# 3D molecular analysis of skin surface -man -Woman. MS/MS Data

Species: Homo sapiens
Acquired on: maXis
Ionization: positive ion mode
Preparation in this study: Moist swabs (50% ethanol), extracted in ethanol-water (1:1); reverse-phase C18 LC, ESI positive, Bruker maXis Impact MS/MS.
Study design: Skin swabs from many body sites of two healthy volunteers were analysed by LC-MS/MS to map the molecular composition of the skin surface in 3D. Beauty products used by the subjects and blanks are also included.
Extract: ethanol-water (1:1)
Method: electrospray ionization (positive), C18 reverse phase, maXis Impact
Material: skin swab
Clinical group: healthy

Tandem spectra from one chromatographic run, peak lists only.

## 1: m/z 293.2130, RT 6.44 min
mz: 78.0968,116.1087,160.1341,160.8516,161.1336,193.1617,211.8954,219.0999,247.9297,255.2661
Relative: 30.8,25.6,100.0,26.7,51.7,28.5,30.8,30.2,30.8,27.3

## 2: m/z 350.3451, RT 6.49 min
mz: 97.0244,137.0588,161.1066,174.0428,231.1328,241.2349,305.1803,306.1337,311.6990,350.3417
Relative: 15.4,13.8,14.1,17.3,18.6,13.8,28.9,14.1,16.7,100.0

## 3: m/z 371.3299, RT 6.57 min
mz: 115.0863,282.2797,293.2041,328.2082,343.3266,344.3456,353.3138,369.2553,369.2989,371.3245
Relative: 63.5,60.8,35.1,35.1,60.1,39.9,100.0,42.6,39.9,46.6

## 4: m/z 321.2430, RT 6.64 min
mz: 129.9560,225.0466,225.1869,246.9814,261.1732,274.1444,274.2136,319.1325,319.1681,319.2201
Relative: 26.8,25.4,23.2,36.2,23.2,34.8,32.6,32.6,29.7,100.0

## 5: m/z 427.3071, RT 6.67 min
mz: 155.0984,215.1992,227.1142,272.0786,312.1490,324.3243,385.1647,424.7682,425.2878,427.3020
Relative: 4.6,7.5,3.8,3.8,3.8,4.3,3.7,8.4,3.7,100.0

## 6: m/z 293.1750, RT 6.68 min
mz: 95.0700,134.8889,160.1329,183.1033,242.1291,243.1677,265.1603,270.1681,277.1411,293.1727
Relative: 16.3,16.0,100.0,15.3,15.3,21.2,18.4,18.1,14.9,16.0

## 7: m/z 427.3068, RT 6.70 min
mz: 201.0886,279.2354,311.2959,324.3241,371.2020,424.7693,425.2742,425.2984,425.7757,427.3040
Relative: 7.6,7.0,31.7,12.5,8.7,13.7,7.7,11.3,8.0,100.0

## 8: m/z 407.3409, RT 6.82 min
mz: 133.0811,134.0996,161.0588,195.1336,239.1488,240.1452,361.6996,363.3080,396.2067,407.3408
Relative: 19.4,13.2,11.4,11.0,42.9,16.8,13.2,18.6,10.6,100.0

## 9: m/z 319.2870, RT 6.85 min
mz: 127.0703,142.1284,151.0907,219.1001,255.1741,303.2332,316.8752,317.2104,319.2897
Relative: 55.0,80.0,90.0,100.0,88.3,33.3,95.0,78.4,81.7

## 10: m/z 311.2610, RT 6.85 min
mz: 93.0702,107.0866,135.0462,161.0966,232.8670,237.2302,237.9511,293.2490,296.3072,309.2073
Relative: 13.9,17.0,17.8,17.0,15.4,15.8,20.5,15.8,18.2,100.0

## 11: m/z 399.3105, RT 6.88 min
mz: 153.0233,188.9993,197.1206,230.7668,281.2416,296.6839,303.2572,311.3127,357.7207,399.3087
Relative: 13.8,10.7,13.3,11.5,13.0,12.5,18.0,12.0,15.1,100.0

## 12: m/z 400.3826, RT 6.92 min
mz: 141.0343,205.1335,267.9026,302.7030,311.2938,357.2354,365.3231,397.2885,398.7219,400.3788
Relative: 7.8,7.7,9.1,8.1,38.4,7.3,7.7,7.7,8.0,100.0

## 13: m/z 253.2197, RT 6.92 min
mz: 112.0255,125.1280,137.1407,139.1120,171.1275,179.0486,214.1467,217.1929,222.1033,235.2045
Relative: 44.7,100.0,45.5,56.2,42.0,42.0,46.4,53.6,43.8,92.9

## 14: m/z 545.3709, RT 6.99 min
mz: 155.0933,158.1344,200.9673,211.0618,221.1253,330.2089,473.2852,497.8154,503.8907,509.9354
Relative: 64.9,62.3,72.7,66.2,87.0,100.0,63.6,64.9,70.1,75.3

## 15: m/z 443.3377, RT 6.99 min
mz: 166.0882,223.1662,287.1595,351.6971,361.2336,367.2882,429.2942,439.2937,441.3400,443.3358
Relative: 8.6,7.5,7.0,8.2,7.6,7.0,7.1,7.0,19.1,100.0

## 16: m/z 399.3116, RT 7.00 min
mz: 112.0296,142.0334,190.0129,272.2458,292.0127,294.2241,307.2419,311.2932,348.1751,397.2565
Relative: 41.1,43.0,42.1,40.2,39.3,43.9,40.2,100.0,56.1,41.1

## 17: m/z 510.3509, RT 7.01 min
mz: 133.0850,261.1858,265.0533,307.2246,311.2927,312.2966,357.1790,373.7397,490.8466,510.3449
Relative: 40.3,28.6,33.0,28.1,100.0,32.5,27.7,27.7,28.1,75.7

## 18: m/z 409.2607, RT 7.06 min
mz: 131.0084,139.0324,142.9349,173.0910,280.1609,291.2414,348.6991,378.3289,379.3308,409.2578
Relative: 8.9,8.9,7.2,6.8,10.3,8.4,11.5,8.2,7.4,100.0

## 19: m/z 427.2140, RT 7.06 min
mz: 142.9372,188.1252,233.0733,311.3055,328.1292,347.7818,348.2125,382.4078,425.2805,427.2101
Relative: 7.0,13.2,7.1,13.5,7.9,7.1,7.3,7.7,8.6,100.0

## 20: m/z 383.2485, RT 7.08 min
mz: 107.0704,174.0168,187.0297,207.1741,226.0839,233.0707,241.2229,304.2984,381.2935,381.3725
Relative: 100.0,56.5,76.9,55.6,46.3,64.8,57.4,49.1,47.2,54.6

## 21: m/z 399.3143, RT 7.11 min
mz: 210.8426,280.1647,284.2198,296.2903,311.2921,312.3217,332.2308,339.2738,383.3275,397.1741
Relative: 83.8,62.2,68.9,67.6,100.0,68.9,67.6,64.9,63.5,67.6

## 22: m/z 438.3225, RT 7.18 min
mz: 131.0038,133.0827,177.1150,199.0899,267.1700,330.7372,378.3050,379.3315,421.3559,438.3191
Relative: 6.6,5.7,5.6,6.0,5.8,6.0,6.1,5.6,12.5,100.0

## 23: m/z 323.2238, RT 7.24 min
mz: 174.9867,197.1989,217.9907,264.9594,282.2167,285.2742,305.0935,321.2083,321.2394,323.2209
Relative: 22.4,18.9,17.3,9.2,16.8,9.7,25.0,19.4,18.4,100.0

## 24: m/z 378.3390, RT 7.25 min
mz: 133.0873,139.1145,195.1167,223.0474,223.1366,249.8199,296.2012,331.3566,338.1769,378.3361
Relative: 1.5,1.4,2.1,1.5,1.8,1.8,1.4,1.5,1.7,100.0

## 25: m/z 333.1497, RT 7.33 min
mz: 248.0458,291.1464,293.1909,303.2608,305.9632,311.1898,312.1915,313.2787,331.2227,333.1458
Relative: 10.3,11.0,17.4,12.3,12.3,9.7,11.3,10.0,11.6,100.0

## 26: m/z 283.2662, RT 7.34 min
mz: 157.1600,219.2140,220.2179,237.2209,243.2295,245.1642,255.2249,257.1776,265.2511,281.1880
Relative: 37.7,37.7,42.3,100.0,66.2,46.9,36.2,33.8,34.6,36.2

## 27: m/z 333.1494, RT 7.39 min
mz: 123.1170,148.1004,218.1790,250.0970,273.1566,287.1194,295.1880,313.2718,314.2766,333.1466
Relative: 27.4,19.6,17.8,22.1,18.2,17.8,21.0,33.1,16.4,100.0

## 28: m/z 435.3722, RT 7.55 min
mz: 105.0713,111.1191,133.0922,155.1724,239.1506,241.2529,281.0738,367.1504,433.2920,435.3666
Relative: 55.6,55.6,61.7,54.3,92.6,56.8,58.0,67.9,87.6,100.0

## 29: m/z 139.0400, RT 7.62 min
mz: 79.9722,94.0480,107.0534,117.0842,118.9566,121.0275,122.0370,135.1569,137.1030,139.0379
Relative: 17.3,19.8,17.7,21.4,18.5,100.0,16.1,22.2,15.3,51.2

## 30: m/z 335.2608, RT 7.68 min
mz: 127.0745,206.9930,252.8549,302.2007,307.1929,313.1797,332.9921,333.1504,333.4062
Relative: 68.1,75.4,49.3,76.8,63.8,68.1,39.1,100.0,42.0

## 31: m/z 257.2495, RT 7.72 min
mz: 101.0558,131.1016,187.1647,237.1070,237.2204,238.2177,242.1781,246.1431,255.0780,257.2460
Relative: 68.8,50.8,96.8,44.3,60.7,55.7,54.1,75.4,65.6,100.0

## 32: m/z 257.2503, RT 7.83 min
mz: 160.1406,171.1145,189.1389,192.8686,205.1762,237.2178,255.1817,257.2480
Relative: 18.7,21.7,20.8,15.3,19.6,16.6,16.6,100.0

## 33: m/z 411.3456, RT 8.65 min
mz: 191.0628,206.9421,220.0942,241.1982,246.2533,301.1422,376.3303,382.7822,409.1904,411.3435
Relative: 2.5,2.7,3.3,3.1,3.1,4.6,2.6,3.0,2.9,100.0

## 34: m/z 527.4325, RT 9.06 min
mz: 132.9910,257.1968,286.2169,315.2333,389.0646,413.2823,494.7700,509.3294,525.2877,525.3810
Relative: 32.4,34.5,46.2,33.1,35.9,29.7,31.0,39.3,100.0,31.7

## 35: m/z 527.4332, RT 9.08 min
mz: 133.0826,286.2125,349.9077,370.9282,494.3386,507.4081,524.8558,525.2836,525.3182,527.4261
Relative: 4.5,3.9,3.9,3.8,3.9,3.8,4.4,12.1,4.8,100.0

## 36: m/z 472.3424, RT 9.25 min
mz: 135.0481,145.0481,233.2102,237.0224,289.1871,424.9447,436.7322,461.5007,464.6576,469.5493
Relative: 100.0,69.3,64.0,64.0,56.0,57.3,62.7,70.7,72.0,97.4

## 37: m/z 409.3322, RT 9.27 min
mz: 135.0535,136.0323,149.1839,166.8274,188.2293,227.0291,271.0763,371.2893,407.3433,407.4995
Relative: 41.7,47.2,33.3,37.0,32.4,46.3,73.2,33.3,100.0,47.2

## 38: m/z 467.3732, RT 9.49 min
mz: 159.0242,184.8983,198.8175,225.7782,263.9526,302.0313,315.0175,403.1489,465.2755,467.3699
Relative: 10.9,10.6,9.7,9.9,9.7,10.4,14.5,10.6,11.1,100.0

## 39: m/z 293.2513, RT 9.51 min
mz: 111.1069,158.9636,160.0878,160.1342,161.1362,162.1340,226.9528,227.9759,237.1506,291.1432
Relative: 9.0,8.8,10.5,100.0,16.9,7.9,12.3,9.4,8.8,7.5

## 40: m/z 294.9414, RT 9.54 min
mz: 102.0941,154.8904,158.9648,159.9695,160.1341,161.1392,219.1767,226.0867,253.1498,293.2458
Relative: 7.3,10.9,21.4,10.1,100.0,8.1,7.9,11.7,8.5,43.1

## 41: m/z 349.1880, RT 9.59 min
mz: 142.1236,159.0443,160.1380,215.0942,218.0788,249.2099,259.1024,283.0631,347.1669,349.1848
Relative: 13.9,16.1,20.8,12.4,15.7,16.1,17.5,23.4,16.1,100.0

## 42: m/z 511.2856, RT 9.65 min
mz: 135.0035,142.9385,185.0090,228.9529,243.9404,315.0099,447.0985,488.3353,508.5378,509.3369
Relative: 20.2,100.0,23.8,16.5,17.7,16.9,19.4,21.8,16.5,16.5

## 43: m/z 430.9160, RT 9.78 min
mz: 158.9669,226.9510,294.9407,331.1780,384.6555,413.2484,428.2281,428.2999,428.4070,429.3174
Relative: 33.9,100.0,17.7,18.3,26.3,23.1,28.5,22.0,22.6,25.3

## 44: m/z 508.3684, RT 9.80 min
mz: 315.0164,333.1110,359.1210,371.1571,372.9690,382.2896,443.8256,463.7419,506.2193,508.3609
Relative: 22.8,22.3,21.8,26.9,37.0,22.8,22.8,25.9,28.9,100.0

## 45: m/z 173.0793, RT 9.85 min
mz: 125.8572,150.9575,151.0187,158.0972,161.1227,171.1016,173.0792
Relative: 14.3,12.2,11.1,14.1,11.9,3.0,100.0

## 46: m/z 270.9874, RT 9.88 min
mz: 132.9841,133.9866,135.0034,137.1799,213.1256,229.9392,269.0699,269.1689,269.2006
Relative: 31.0,31.0,100.0,16.3,28.7,3.9,38.8,29.5,37.2

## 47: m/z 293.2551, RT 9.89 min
mz: 115.8942,122.0965,126.9445,142.1224,158.9640,160.0496,160.1323,161.1338,202.9840,226.9432
Relative: 16.7,14.7,16.7,19.1,16.4,18.4,100.0,15.4,13.6,15.7

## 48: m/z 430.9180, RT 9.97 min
mz: 151.0363,221.9767,226.9543,226.9892,227.9497,304.9558,387.3918,395.7289,428.3177,429.3089
Relative: 19.1,18.3,100.0,18.3,18.3,20.2,18.7,24.8,18.7,37.0

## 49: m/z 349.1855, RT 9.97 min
mz: 90.9743,135.0051,160.1338,238.1855,246.1135,258.7802,279.1537,347.0341,347.1288,349.1836
Relative: 21.1,16.7,23.4,25.4,23.9,20.6,17.2,22.5,14.8,100.0

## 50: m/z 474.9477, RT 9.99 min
mz: 84.0857,134.0191,134.9999,268.9726,270.9769,362.9539,406.9512,414.0277,473.2387,473.3479
Relative: 32.8,35.1,58.2,35.8,100.0,33.6,41.0,36.6,35.8,89.6

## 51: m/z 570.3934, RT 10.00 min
mz: 135.0278,163.0325,206.1927,226.9544,287.0692,430.9245,537.8787,554.3126,556.8129,570.3956
Relative: 46.1,44.2,60.6,51.0,50.0,67.3,45.2,44.2,62.5,100.0

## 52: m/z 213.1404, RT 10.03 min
mz: 110.0667,115.0560,128.9866,131.0131,144.0497,179.0753,183.0845,192.9987,195.9239,213.1372
Relative: 25.3,36.4,21.0,19.8,17.3,23.5,23.5,30.9,14.8,100.0

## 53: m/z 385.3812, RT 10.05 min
mz: 112.8993,137.9737,231.0331,235.0496,324.3257,325.3322,355.3122,383.1829,383.4011,385.3783
Relative: 30.7,29.4,20.3,23.3,73.0,30.1,25.1,27.0,20.9,100.0

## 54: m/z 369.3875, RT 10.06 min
mz: 135.0021,165.9871,190.9125,191.0487,226.0147,257.1137,324.3286,325.3181,330.2344,369.3830
Relative: 21.2,25.6,17.7,15.3,22.7,16.7,36.5,16.7,17.2,100.0

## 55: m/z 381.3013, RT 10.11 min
mz: 108.9565,150.0100,174.9313,178.9926,245.1236,338.3341,378.3321,379.1261,379.3415,381.2993
Relative: 48.4,60.0,32.6,40.0,60.0,28.4,37.9,50.5,100.0,57.9

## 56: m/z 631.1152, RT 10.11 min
mz: 129.9853,135.0160,191.0404,216.9223,362.9272,497.2385,603.1943,614.8887,627.6821,629.0990
Relative: 83.1,84.6,90.8,100.0,70.7,90.8,96.9,78.5,81.6,89.2

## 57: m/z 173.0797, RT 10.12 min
mz: 153.0898,158.1145,171.0624,171.0911,173.0790
Relative: 18.2,15.7,11.3,15.7,100.0
